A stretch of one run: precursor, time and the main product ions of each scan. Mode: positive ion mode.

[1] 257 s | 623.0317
peak_mz,Height
289.9308,45
331.9442,102
351.9533,70
393.9644,193
413.9701,134
415.9665,125
455.9827,159
457.9812,63
475.9907,205
477.9850,367
540.0043,925
541.0062,98
558.0159,296
623.0316,999

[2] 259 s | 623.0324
peak_mz,Height
289.9310,74
331.9441,112
351.9531,76
393.9631,211
413.9711,127
415.9678,116
455.9835,188
457.9795,59
475.9899,195
477.9855,359
540.0042,917
541.0046,96
558.0154,290
623.0316,999

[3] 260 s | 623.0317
peak_mz,Height
289.9317,65
331.9434,118
351.9501,83
393.9644,231
413.9720,144
415.9658,122
455.9835,175
457.9776,56
475.9904,190
477.9854,345
540.0043,926
541.0054,88
558.0152,283
623.0311,999

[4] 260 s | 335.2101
peak_mz,Height
107.0575,54
135.0917,64
143.0640,54
145.0778,48
147.0938,44
148.9910,40
201.1454,43
202.0845,39
207.0794,49
294.2327,53
317.2052,66
333.1576,105
333.1944,169
335.2096,999

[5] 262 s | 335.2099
peak_mz,Height
95.0551,41
105.0441,51
107.0569,66
109.0745,42
111.0521,43
123.0892,38
173.1141,78
175.1247,47
207.0831,54
277.1700,44
317.1946,66
333.1543,105
333.1896,117
335.2086,999

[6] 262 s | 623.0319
peak_mz,Height
289.9305,48
331.9438,105
351.9508,77
393.9653,174
413.9714,104
415.9666,146
455.9841,197
457.9787,63
475.9898,180
477.9867,363
540.0052,884
541.0051,86
558.0151,299
623.0321,999

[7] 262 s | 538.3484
peak_mz,Height
86.0660,35
104.0790,204
105.0814,13
124.9744,46
184.0542,999
185.0577,58
258.0962,23
337.2634,21
502.3270,28
520.3371,227
521.3403,68
522.3405,12
536.2902,11
538.3450,25

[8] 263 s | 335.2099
peak_mz,Height
81.0384,37
93.0405,56
95.0553,61
107.0571,47
133.0776,46
147.0922,37
153.0361,39
189.1079,49
207.0845,38
249.1415,37
256.2497,61
317.1998,53
333.1940,163
335.2095,999

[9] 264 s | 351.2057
peak_mz,Height
163.0876,105
207.0820,999
208.0875,58
222.1070,159
251.1096,48
257.0994,40
263.1120,220
275.1816,52
277.1276,59
291.1425,57
317.2000,52
333.1560,43
333.1901,39
349.1921,54

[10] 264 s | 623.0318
peak_mz,Height
331.9445,93
351.9518,69
373.9570,43
393.9638,197
413.9694,119
415.9654,120
455.9842,177
457.9798,57
475.9894,181
477.9857,339
540.0043,919
541.0082,89
558.0150,290
623.0319,999

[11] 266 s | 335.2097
peak_mz,Height
81.0375,73
95.0553,100
105.0421,69
107.0592,87
119.0598,59
121.0741,76
147.0952,67
149.1098,58
159.0990,77
207.0814,271
221.0995,59
317.2006,72
333.1925,363
335.2101,999

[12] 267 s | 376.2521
peak_mz,Height
125.0457,29
126.0300,28
208.1269,54
209.1117,174
218.1130,69
275.1620,100
276.1665,28
292.1899,274
293.1755,156
294.1780,32
302.1752,332
303.1771,58
358.2407,29
376.2523,999

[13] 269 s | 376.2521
peak_mz,Height
125.0469,49
208.1258,68
209.1105,163
210.1117,23
218.1126,56
219.0980,36
219.1160,36
275.1625,89
292.1898,234
293.1753,160
302.1744,324
303.1789,72
358.2385,31
376.2525,999

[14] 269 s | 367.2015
peak_mz,Height
91.0259,66
135.0530,115
154.1006,139
170.0972,115
196.1122,72
205.1035,115
207.0809,999
208.0867,204
221.1001,167
224.1152,84
242.1237,92
279.1067,120
333.1918,130
365.2212,187

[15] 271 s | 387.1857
peak_mz,Height
101.0328,30
119.0224,84
119.0592,27
147.0945,41
174.9952,999
175.9994,65
193.0093,63
227.0299,80
231.0636,76
232.0658,24
275.0565,164
276.0547,32
331.1216,500
332.1291,54

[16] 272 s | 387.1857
peak_mz,Height
83.0170,78
93.0400,40
119.0227,45
119.0588,28
133.0762,38
174.9952,999
176.0008,42
193.0072,78
227.0328,67
231.0629,95
275.0546,211
276.0584,32
331.1198,413
332.1235,90

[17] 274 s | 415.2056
peak_mz,Height
91.0246,32
95.0568,12
103.0263,14
105.0413,11
107.0577,120
117.0441,18
119.0594,999
120.0629,94
121.0734,11
123.0906,11
129.0291,11
133.0404,34
135.0566,144
184.0550,13

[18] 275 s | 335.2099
peak_mz,Height
80.0280,37
107.0572,72
123.0904,37
133.0751,39
145.0799,69
195.0804,56
235.0938,37
243.0770,39
294.2254,38
333.1954,290
335.2104,999

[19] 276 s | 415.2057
peak_mz,Height
91.0247,35
105.0418,26
107.0577,153
111.0172,16
117.0438,24
119.0593,999
120.0623,102
121.0752,25
129.0300,23
133.0411,24
135.0553,135
136.0601,15
157.0787,16
413.2877,16

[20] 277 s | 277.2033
peak_mz,Height
67.0206,390
79.0232,425
81.0388,928
91.0245,508
93.0399,787
95.0558,999
105.0430,745
109.0734,776
119.0596,797
121.0775,409
133.0787,449
147.0947,402
154.1363,865
277.2043,390

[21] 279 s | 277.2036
peak_mz,Height
81.0386,661
91.0247,740
93.0394,904
95.0564,999
105.0411,313
109.0728,240
119.0584,599
121.0771,470
133.0772,459
147.0960,491
149.0735,405
154.1388,389
168.1517,248
277.2010,440

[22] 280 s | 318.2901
peak_mz,Height
60.0115,120
93.0392,109
95.0565,118
109.0738,90
252.2537,208
254.2688,127
256.2473,108
264.2555,405
270.2661,398
271.2669,95
282.2669,999
283.2693,166
300.2787,373
318.2919,300

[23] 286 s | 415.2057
peak_mz,Height
81.0402,44
83.0558,46
91.0257,48
105.0439,58
107.0582,99
119.0592,999
120.0625,67
132.0679,38
133.0412,130
135.0553,121
141.1035,38
147.0925,55
184.0541,67
285.0861,49

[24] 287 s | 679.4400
peak_mz,Height
166.0737,34
184.0535,132
195.0806,245
196.0863,52
221.1010,44
251.1103,161
333.1960,38
349.1908,193
349.2256,75
350.1909,34
351.2054,999
352.2075,195
353.2158,39
679.4320,36

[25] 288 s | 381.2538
peak_mz,Height
95.0563,48
133.0760,35
239.1112,31
247.0721,42
379.2038,100
379.2408,45
381.2524,999

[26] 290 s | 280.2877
peak_mz,Height
67.0210,21
79.0228,12
81.0394,41
83.0541,39
95.0564,104
97.0718,35
109.0737,58
112.0847,40
113.0873,16
126.1039,13
156.1523,148
157.1577,10
170.1695,25
280.2873,999

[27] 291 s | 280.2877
peak_mz,Height
67.0202,19
81.0379,64
83.0547,49
91.0240,18
95.0556,133
97.0731,25
109.0743,94
112.0856,101
123.0905,19
135.0927,21
156.1531,119
157.1552,20
170.1711,31
280.2877,999

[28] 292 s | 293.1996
peak_mz,Height
93.0413,47
95.0215,72
95.0555,36
107.0211,37
107.0585,30
109.0369,35
121.0410,74
121.0748,59
133.0746,30
151.0892,198
165.1069,58
166.1098,35
177.1066,31
293.1990,999

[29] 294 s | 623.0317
peak_mz,Height
269.9252,50
289.9317,63
331.9450,96
351.9518,83
393.9641,213
413.9709,118
415.9669,106
455.9842,154
475.9896,187
477.9855,337
540.0049,834
541.0079,95
558.0151,270
623.0318,999

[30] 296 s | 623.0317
peak_mz,Height
289.9308,72
331.9442,102
351.9507,84
393.9641,218
413.9700,125
415.9666,137
455.9832,178
457.9791,65
475.9897,195
477.9864,347
540.0045,971
541.0078,123
558.0159,299
623.0318,999

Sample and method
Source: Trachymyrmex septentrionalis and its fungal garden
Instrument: impact HD
Material: fungus garden
Chamber: top
Latitude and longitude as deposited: 39.71 N, 74.56 W
Extract: dichloromethane:methanol 2:1
Title: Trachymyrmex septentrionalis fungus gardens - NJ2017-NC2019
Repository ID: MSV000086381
